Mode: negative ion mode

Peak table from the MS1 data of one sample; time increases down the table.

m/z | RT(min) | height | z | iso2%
132.897 | 9.90 | 3.0e0 | - | -
153.874 | 9.91 | 5.1e0 | - | -
162.986 | 9.93 | 1.3e1 | - | -
134.992 | 9.93 | 1.0e1 | - | -
178.975 | 9.94 | 9.1e0 | - | -
198.866 | 9.94 | 5.1e0 | - | -
156.869 | 9.94 | 2.0e0 | - | -
102.950 | 9.94 | 3.0e1 | - | -
127.874 | 9.94 | 2.2e1 | - | -
172.831 | 9.94 | 8.7e0 | - | -
176.836 | 9.94 | 5.9e0 | - | -
123.936 | 9.94 | 3.0e0 | - | -
863.548 | 9.94 | 2.0e0 | - | -
173.874 | 9.95 | 1.9e1 | - | -
188.909 | 9.95 | 4.1e0 | - | -
123.909 | 9.95 | 4.1e0 | - | -
634.622 | 9.95 | 2.0e0 | - | -
173.869 | 9.96 | 9.1e0 | - | -
128.924 | 9.96 | 7.1e0 | - | -
132.916 | 9.96 | 3.0e0 | - | -
162.841 | 9.97 | 1.8e1 | - | -
159.863 | 9.97 | 8.1e0 | - | -
103.922 | 9.98 | 1.1e1 | - | -
163.851 | 9.98 | 1.1e1 | - | -
217.857 | 9.98 | 9.1e0 | - | -
183.017 | 9.98 | 8.4e0 | - | -
126.880 | 9.98 | 2.0e0 | - | -
135.900 | 9.99 | 1.2e1 | - | -
721.566 | 9.99 | 3.0e0 | - | -
113.928 | 10.00 | 4.1e0 | - | -
206.972 | 10.00 | 1.7e1 | - | -
262.864 | 10.00 | 9.1e0 | - | -
117.932 | 10.01 | 2.8e1 | - | -
405.260 | 10.01 | 9.5e0 | - | -
174.882 | 10.02 | 8.1e0 | - | -
209.831 | 10.02 | 7.1e0 | - | -
167.880 | 10.02 | 3.0e0 | - | -
401.826 | 10.02 | 3.0e0 | - | -
169.905 | 10.03 | 4.1e0 | - | -
153.875 | 10.04 | 9.1e0 | - | -
168.984 | 10.04 | 2.0e0 | - | -
127.868 | 10.05 | 2.4e1 | - | -
168.836 | 10.05 | 8.1e0 | - | -
129.868 | 10.05 | 6.9e0 | - | -
265.156 | 10.05 | 6.1e0 | - | -
206.826 | 10.05 | 4.1e0 | - | -
126.873 | 10.05 | 3.4e0 | - | -
205.851 | 10.05 | 1.2e1 | - | -
147.883 | 10.05 | 4.1e0 | - | -
125.925 | 10.06 | 1.2e1 | - | -
675.356 | 10.07 | 1.7e1 | - | -
206.974 | 10.07 | 1.6e1 | - | -
105.936 | 10.08 | 4.1e0 | - | -
126.932 | 10.08 | 3.2e0 | - | -
169.900 | 10.09 | 7.1e0 | - | -
190.933 | 10.09 | 5.1e0 | - | -
161.864 | 10.10 | 1.9e1 | - | -
170.832 | 10.10 | 1.0e1 | - | -
162.982 | 10.10 | 9.9e0 | - | -
467.787 | 10.11 | 2.0e0 | - | -
123.901 | 10.11 | 6.1e0 | - | -
199.848 | 10.12 | 1.4e1 | - | -
741.469 | 10.12 | 5.1e0 | - | -
122.910 | 10.12 | 3.0e0 | - | -
101.940 | 10.13 | 1.4e1 | - | -
118.996 | 10.13 | 1.3e1 | - | -
134.987 | 10.13 | 9.1e0 | - | -
134.895 | 10.14 | 2.4e1 | - | -
144.927 | 10.14 | 1.0e1 | - | -
172.828 | 10.14 | 8.9e0 | - | -
162.842 | 10.16 | 2.5e1 | - | -
129.872 | 10.16 | 9.1e0 | - | -
205.842 | 10.16 | 8.1e0 | - | -
297.161 | 10.16 | 3.0e0 | - | -
249.155 | 10.16 | 2.1e1 | - | -
808.546 | 10.16 | 4.1e0 | - | -
195.810 | 10.17 | 1.1e1 | - | -
102.947 | 10.18 | 2.5e1 | - | -
141.869 | 10.18 | 1.1e1 | - | -
217.865 | 10.18 | 1.0e1 | - | -
207.835 | 10.19 | 1.2e1 | - | -
178.980 | 10.19 | 1.0e1 | - | -
190.929 | 10.19 | 6.3e0 | - | -
160.842 | 10.20 | 2.2e1 | - | -
162.984 | 10.20 | 1.9e1 | - | -
405.271 | 10.20 | 1.4e1 | - | -
322.768 | 10.20 | 3.0e0 | - | -
100.934 | 10.21 | 3.1e1 | - | -
174.873 | 10.21 | 1.6e1 | - | -
125.929 | 10.22 | 1.4e1 | - | -
159.864 | 10.22 | 1.1e1 | - | -
136.896 | 10.22 | 9.1e0 | - | -
216.854 | 10.22 | 6.1e0 | - | -
112.990 | 10.22 | 5.1e0 | - | -
136.873 | 10.22 | 5.1e0 | - | -
429.799 | 10.22 | 2.0e0 | - | -
124.882 | 10.22 | 2.0e0 | - | -
125.873 | 10.23 | 3.2e1 | - | -
163.857 | 10.23 | 1.0e1 | - | -
406.276 | 10.23 | 6.1e0 | - | -
207.836 | 10.25 | 1.2e1 | - | -
186.835 | 10.25 | 4.1e0 | - | -
127.873 | 10.27 | 2.9e1 | - | -
339.204 | 10.27 | 1.3e1 | - | -
183.012 | 10.27 | 1.1e1 | - | -
143.868 | 10.27 | 6.1e0 | - | -
170.838 | 10.27 | 1.7e1 | - | -
157.866 | 10.27 | 6.1e0 | - | -
103.922 | 10.29 | 1.2e1 | - | -
172.834 | 10.30 | 1.5e1 | - | -
168.837 | 10.30 | 7.1e0 | - | -
216.852 | 10.31 | 9.1e0 | - | -
113.934 | 10.31 | 7.1e0 | - | -
337.205 | 10.32 | 7.6e0 | - | -
198.860 | 10.32 | 6.1e0 | - | -
188.850 | 10.32 | 6.0e0 | - | -
162.843 | 10.33 | 1.9e1 | - | -
144.924 | 10.33 | 1.6e1 | - | -
199.814 | 10.33 | 8.1e0 | - | -
170.874 | 10.33 | 3.0e0 | - | -
118.015 | 10.33 | 3.0e0 | - | -
125.929 | 10.33 | 2.1e1 | - | -
172.868 | 10.34 | 1.9e1 | - | -
147.886 | 10.35 | 4.1e0 | - | -
176.837 | 10.36 | 5.1e0 | - | -
117.929 | 10.37 | 2.4e1 | - | -
162.836 | 10.37 | 1.9e1 | - | -
249.150 | 10.38 | 2.2e1 | - | -
103.918 | 10.38 | 1.2e1 | - | -
101.942 | 10.38 | 9.2e0 | - | -
142.944 | 10.38 | 3.0e0 | - | -
162.984 | 10.39 | 1.3e1 | - | -
187.847 | 10.39 | 9.1e0 | - | -
201.799 | 10.39 | 3.0e0 | - | -
134.988 | 10.40 | 8.5e0 | - | -
112.987 | 10.40 | 5.7e0 | - | -
161.865 | 10.42 | 1.2e1 | - | -
197.855 | 10.42 | 7.9e0 | - | -
128.926 | 10.42 | 4.1e0 | - | -
205.845 | 10.43 | 1.0e1 | - | -
207.842 | 10.43 | 1.0e1 | - | -
126.934 | 10.43 | 5.1e0 | - | -
181.836 | 10.44 | 2.0e0 | - | -
173.875 | 10.44 | 9.6e0 | - | -
815.507 | 10.44 | 4.1e0 | - | -
162.840 | 10.45 | 2.3e1 | - | -
164.842 | 10.45 | 1.1e1 | - | -
164.838 | 10.46 | 9.1e0 | - | -
113.927 | 10.48 | 5.1e0 | - | -
125.928 | 10.49 | 2.0e1 | - | -
134.992 | 10.49 | 1.2e1 | - | -
163.867 | 10.49 | 1.0e1 | - | -
300.869 | 10.49 | 4.1e0 | - | -
102.950 | 10.49 | 2.6e1 | - | -
206.823 | 10.49 | 9.1e0 | - | -
122.896 | 10.51 | 7.1e0 | - | -
181.868 | 10.51 | 5.0e0 | - | -
137.007 | 10.52 | 3.1e1 | - | -
195.813 | 10.52 | 1.9e1 | - | -
721.366 | 10.52 | 9.1e0 | - | -
102.946 | 10.53 | 2.7e1 | - | -
187.851 | 10.54 | 9.1e0 | - | -
675.351 | 10.55 | 1.4e1 | - | -
103.918 | 10.55 | 1.3e1 | - | -
143.873 | 10.55 | 6.1e0 | - | -
114.934 | 10.56 | 1.4e1 | - | -
172.832 | 10.57 | 1.7e1 | - | -
249.161 | 10.57 | 1.4e1 | - | -
208.831 | 10.57 | 9.8e0 | - | -
243.785 | 10.57 | 3.1e0 | - | -
134.896 | 10.58 | 2.4e1 | - | -
122.894 | 10.58 | 1.0e1 | - | -
146.937 | 10.59 | 1.2e1 | - | -
136.896 | 10.60 | 1.6e1 | - | -
159.871 | 10.63 | 1.0e1 | - | -
153.871 | 10.63 | 9.1e0 | - | -
118.900 | 10.63 | 4.9e0 | - | -
145.866 | 10.64 | 2.1e0 | - | -
117.929 | 10.65 | 2.5e1 | - | -
141.871 | 10.65 | 1.0e1 | - | -
134.893 | 10.66 | 2.6e1 | - | -
127.871 | 10.66 | 2.5e1 | - | -
178.973 | 10.66 | 1.3e1 | - | -
144.923 | 10.67 | 1.4e1 | - | -
199.855 | 10.67 | 1.3e1 | - | -
118.992 | 10.67 | 5.1e0 | - | -
110.946 | 10.67 | 3.0e0 | - | -
163.868 | 10.68 | 1.2e1 | - | -
101.940 | 10.70 | 7.5e0 | - | -
173.870 | 10.71 | 1.3e1 | - | -
145.934 | 10.71 | 1.3e1 | - | -
168.836 | 10.71 | 9.9e0 | - | -
339.210 | 10.71 | 8.1e0 | - | -
447.981 | 10.71 | 6.1e0 | - | -
188.848 | 10.72 | 6.7e0 | - | -
162.981 | 10.73 | 1.4e1 | - | -
205.841 | 10.74 | 9.1e0 | - | -
143.865 | 10.74 | 7.1e0 | - | -
160.845 | 10.75 | 2.2e1 | - | -
129.873 | 10.75 | 4.1e0 | - | -
621.423 | 10.76 | 4.1e0 | - | -
134.896 | 10.77 | 2.9e1 | - | -
103.923 | 10.77 | 1.2e1 | - | -
101.940 | 10.77 | 1.1e1 | - | -
112.986 | 10.77 | 9.1e0 | - | -
206.831 | 10.77 | 4.1e0 | - | -
160.842 | 10.78 | 2.5e1 | - | -
265.153 | 10.78 | 1.6e1 | - | -
172.830 | 10.78 | 1.3e1 | - | -
174.872 | 10.79 | 1.3e1 | - | -
129.879 | 10.79 | 5.1e0 | - | -
182.865 | 10.79 | 5.1e0 | - | -
137.007 | 10.80 | 3.0e1 | - | -
114.937 | 10.80 | 1.3e1 | - | -
117.928 | 10.81 | 3.0e1 | - | -
141.867 | 10.82 | 1.3e1 | - | -
126.878 | 10.82 | 4.1e0 | - | -
184.871 | 10.82 | 3.0e0 | - | -
123.902 | 10.85 | 7.4e0 | - | -
190.927 | 10.85 | 5.5e0 | - | -
126.934 | 10.85 | 4.1e0 | - | -
174.826 | 10.85 | 3.0e0 | - | -
206.821 | 10.86 | 4.1e0 | - | -
187.978 | 10.87 | 7.1e0 | - | -
160.846 | 10.88 | 2.2e1 | - | -
159.865 | 10.88 | 1.4e1 | - | -
178.975 | 10.88 | 1.1e1 | - | -
217.862 | 10.88 | 8.1e0 | - | -
103.921 | 10.88 | 1.2e1 | - | -
144.921 | 10.88 | 1.1e1 | - | -
146.941 | 10.89 | 9.1e0 | - | -
741.469 | 10.89 | 4.1e0 | - | -
141.870 | 10.90 | 1.7e1 | - | -
153.869 | 10.90 | 8.7e0 | - | -
483.706 | 10.90 | 4.1e0 | - | -
102.946 | 10.91 | 2.0e1 | - | -
143.868 | 10.91 | 8.1e0 | - | -
164.844 | 10.91 | 5.1e0 | - | -
179.843 | 10.91 | 5.1e0 | - | -
170.834 | 10.92 | 1.7e1 | - | -
157.868 | 10.92 | 7.1e0 | - | -
168.839 | 10.93 | 1.7e1 | - | -
815.525 | 10.93 | 5.1e0 | - | -
199.853 | 10.93 | 1.7e1 | - | -
337.208 | 10.93 | 5.1e0 | - | -
137.009 | 10.95 | 2.9e1 | - | -
160.840 | 10.95 | 2.2e1 | - | -
297.150 | 10.95 | 7.7e0 | - | -
174.827 | 10.97 | 5.1e0 | - | -
164.828 | 10.98 | 7.1e0 | - | -
218.867 | 10.98 | 6.1e0 | - | -
102.950 | 10.99 | 2.9e1 | - | -
127.870 | 10.99 | 2.5e1 | - | -
216.856 | 10.99 | 9.1e0 | - | -
163.857 | 11.00 | 8.2e0 | - | -
114.938 | 11.01 | 1.2e1 | - | -
112.986 | 11.01 | 9.1e0 | - | -
128.934 | 11.01 | 4.1e0 | - | -
118.995 | 11.02 | 9.1e0 | - | -
122.895 | 11.03 | 7.8e0 | - | -
265.139 | 11.04 | 1.8e1 | - | -
195.813 | 11.04 | 1.8e1 | - | -
206.973 | 11.04 | 1.2e1 | - | -
123.906 | 11.04 | 7.1e0 | - | -
161.856 | 11.05 | 1.2e1 | - | -
117.928 | 11.06 | 2.2e1 | - | -
485.282 | 11.06 | 1.3e1 | - | -
143.870 | 11.06 | 8.1e0 | - | -
100.930 | 11.07 | 2.7e1 | - | -
146.936 | 11.07 | 1.6e1 | - | -
125.921 | 11.07 | 1.6e1 | - | -
187.851 | 11.07 | 1.0e1 | - | -
437.942 | 11.07 | 7.1e0 | - | -
178.982 | 11.07 | 6.8e0 | - | -
164.839 | 11.08 | 1.3e1 | - | -
172.866 | 11.09 | 1.4e1 | - | -
134.982 | 11.09 | 4.3e0 | - | -
117.932 | 11.11 | 3.0e1 | - | -
118.993 | 11.11 | 8.1e0 | - | -
117.925 | 11.12 | 2.5e1 | - | -
114.933 | 11.13 | 1.7e1 | - | -
155.874 | 11.13 | 3.0e0 | - | -
118.932 | 11.14 | 1.4e1 | - | -
100.931 | 11.15 | 3.1e1 | - | -
265.151 | 11.15 | 2.4e1 | - | -
143.873 | 11.15 | 9.9e0 | - | -
102.948 | 11.15 | 2.5e1 | - | -
297.152 | 11.15 | 1.6e1 | - | -
123.904 | 11.15 | 5.7e0 | - | -
117.929 | 11.17 | 2.7e1 | - | -
141.872 | 11.17 | 1.1e1 | - | -
183.012 | 11.17 | 1.0e1 | - | -
134.897 | 11.19 | 2.5e1 | - | -
127.870 | 11.20 | 2.1e1 | - | -
265.154 | 11.20 | 1.5e1 | - | -
184.856 | 11.20 | 4.1e0 | - | -
169.869 | 11.20 | 5.1e0 | - | -
113.927 | 11.20 | 4.1e0 | - | -
134.989 | 11.21 | 8.1e0 | - | -
132.914 | 11.21 | 3.0e0 | - | -
815.533 | 11.22 | 5.1e0 | - | -
146.937 | 11.23 | 1.1e1 | - | -
163.859 | 11.24 | 1.1e1 | - | -
112.984 | 11.24 | 9.1e0 | - | -
164.833 | 11.24 | 7.1e0 | - | -
122.893 | 11.24 | 7.1e0 | - | -
114.932 | 11.25 | 1.5e1 | - | -
100.930 | 11.26 | 2.6e1 | - | -
101.927 | 11.26 | 5.9e0 | - | -
206.833 | 11.26 | 4.1e0 | - | -
206.973 | 11.27 | 1.6e1 | - | -
206.833 | 11.27 | 4.1e0 | - | -
405.271 | 11.28 | 2.1e1 | - | -
159.872 | 11.28 | 9.1e0 | - | -
162.841 | 11.29 | 2.3e1 | - | -
117.926 | 11.30 | 2.8e1 | - | -
297.153 | 11.30 | 1.8e1 | - | -
100.934 | 11.31 | 2.2e1 | - | -
195.813 | 11.31 | 1.8e1 | - | -
183.019 | 11.31 | 1.1e1 | - | -
118.988 | 11.31 | 7.1e0 | - | -
118.929 | 11.31 | 1.2e1 | - | -
103.924 | 11.34 | 1.4e1 | - | -
118.996 | 11.34 | 7.9e0 | - | -
117.929 | 11.35 | 2.4e1 | - | -
127.869 | 11.37 | 1.8e1 | - | -
141.870 | 11.37 | 1.3e1 | - | -
206.983 | 11.37 | 7.9e0 | - | -
128.929 | 11.37 | 6.1e0 | - | -
138.885 | 11.37 | 2.1e0 | - | -
178.975 | 11.38 | 9.1e0 | - | -
200.859 | 11.38 | 7.1e0 | - | -
199.802 | 11.40 | 1.7e1 | - | -
129.873 | 11.42 | 6.1e0 | - | -
195.814 | 11.43 | 1.8e1 | - | -
216.861 | 11.45 | 1.1e1 | - | -
325.181 | 11.45 | 6.1e0 | - | -
113.933 | 11.46 | 5.0e0 | - | -
136.891 | 11.47 | 1.4e1 | - | -
143.990 | 11.47 | 6.8e0 | - | -
157.868 | 11.48 | 6.1e0 | - | -
465.322 | 11.48 | 3.0e0 | - | -
114.938 | 11.48 | 1.3e1 | - | -
123.902 | 11.49 | 6.6e0 | - | -
197.813 | 11.50 | 2.4e1 | - | -
102.949 | 11.50 | 1.8e1 | - | -
405.268 | 11.53 | 1.5e1 | - | -
485.287 | 11.54 | 1.5e1 | - | -
339.202 | 11.55 | 8.1e0 | - | -
117.929 | 11.56 | 3.1e1 | - | -
195.808 | 11.56 | 2.2e1 | - | -
197.807 | 11.57 | 3.0e1 | - | -
117.925 | 11.57 | 2.8e1 | - | -
199.809 | 11.57 | 1.4e1 | - | -
112.987 | 11.57 | 9.1e0 | - | -
173.877 | 11.57 | 7.1e0 | - | -
206.974 | 11.58 | 1.9e1 | - | -
187.855 | 11.58 | 6.1e0 | - | -
199.851 | 11.59 | 1.5e1 | - | -
217.864 | 11.59 | 1.1e1 | - | -
162.982 | 11.59 | 9.5e0 | - | -
197.813 | 11.59 | 2.2e1 | - | -
266.154 | 11.59 | 8.1e0 | - | -
337.196 | 11.59 | 6.1e0 | - | -
178.980 | 11.59 | 5.1e0 | - | -
143.865 | 11.60 | 1.1e1 | - | -
172.874 | 11.60 | 6.5e0 | - | -
102.952 | 11.62 | 1.9e1 | - | -
199.805 | 11.62 | 1.3e1 | - | -
122.899 | 11.62 | 4.1e0 | - | -
406.264 | 11.63 | 5.1e0 | - | -
177.846 | 11.64 | 8.1e0 | - | -
160.840 | 11.64 | 2.2e1 | - | -
188.859 | 11.64 | 8.7e0 | - | -
135.900 | 11.64 | 7.1e0 | - | -
160.844 | 11.65 | 2.3e1 | - | -
118.995 | 11.66 | 6.1e0 | - | -
195.808 | 11.67 | 2.0e1 | - | -
125.928 | 11.68 | 1.8e1 | - | -
209.836 | 11.68 | 7.1e0 | - | -
170.836 | 11.69 | 2.1e1 | - | -
741.468 | 11.69 | 5.1e0 | - | -
114.934 | 11.70 | 1.6e1 | - | -
297.151 | 11.70 | 1.4e1 | - | -
146.939 | 11.70 | 1.3e1 | - | -
136.876 | 11.70 | 9.1e0 | - | -
486.298 | 11.70 | 6.1e0 | - | -
174.880 | 11.71 | 1.1e1 | - | -
187.852 | 11.71 | 8.1e0 | - | -
141.870 | 11.72 | 9.9e0 | - | -
103.920 | 11.73 | 5.1e0 | - | -
170.830 | 11.74 | 2.4e1 | - | -
162.844 | 11.74 | 2.1e1 | - | -
405.270 | 11.74 | 1.6e1 | - | -
183.016 | 11.75 | 1.2e1 | - | -
144.916 | 11.75 | 8.6e0 | - | -
118.915 | 11.75 | 7.7e0 | - | -
151.881 | 11.75 | 6.1e0 | - | -
136.896 | 11.75 | 1.5e1 | - | -
468.977 | 11.75 | 3.0e0 | - | -
